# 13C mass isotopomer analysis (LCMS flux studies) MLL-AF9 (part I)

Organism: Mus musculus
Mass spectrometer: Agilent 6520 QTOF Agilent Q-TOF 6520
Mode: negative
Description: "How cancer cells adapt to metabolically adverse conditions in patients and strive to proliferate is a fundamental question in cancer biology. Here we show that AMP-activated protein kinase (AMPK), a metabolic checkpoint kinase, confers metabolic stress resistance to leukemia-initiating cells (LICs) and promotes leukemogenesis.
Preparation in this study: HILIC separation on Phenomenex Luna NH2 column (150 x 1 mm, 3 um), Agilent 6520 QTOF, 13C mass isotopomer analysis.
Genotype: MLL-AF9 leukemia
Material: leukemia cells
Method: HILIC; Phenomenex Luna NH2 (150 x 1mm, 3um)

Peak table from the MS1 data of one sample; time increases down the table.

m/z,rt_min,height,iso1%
260.977,8.78,1.3e3,-
782.543,8.80,2.1e3,-
289.063,8.80,1.6e3,-
235.180,8.80,1.5e3,-
466.125,8.80,1.5e3,-
365.051,8.80,1.4e3,-
792.539,8.81,2.5e3,-
689.495,8.85,3.6e3,36
329.091,8.85,2.0e3,-
767.548,8.85,1.5e3,-
313.112,8.88,2.7e3,-
218.993,8.88,2.1e3,-
302.053,8.90,2.8e3,-
417.321,8.90,1.2e3,-
849.621,8.93,3.1e3,-
189.039,8.93,1.9e3,-
629.276,8.93,1.6e3,47
271.155,8.93,1.4e3,-
437.265,8.96,3.3e3,26
818.567,8.96,2.1e3,-
401.047,8.96,1.7e3,-
546.276,8.96,1.4e3,-
199.168,8.96,1.3e3,-
782.554,8.98,1.7e3,-
144.030,8.98,1.6e3,-
582.257,8.98,1.6e3,-
546.282,8.98,1.3e3,-
747.515,9.00,5.0e3,-
792.562,9.00,2.2e3,-
713.186,9.00,1.7e3,54
599.231,9.00,1.6e3,-
823.576,9.00,1.4e3,-
655.340,9.00,1.2e3,-
160.060,9.01,2.6e3,-
571.495,9.01,1.8e3,-
339.033,9.01,1.6e3,-
742.530,9.01,1.4e3,-
126.019,9.03,2.6e3,-
285.098,9.03,2.3e3,-
171.137,9.03,1.9e3,-
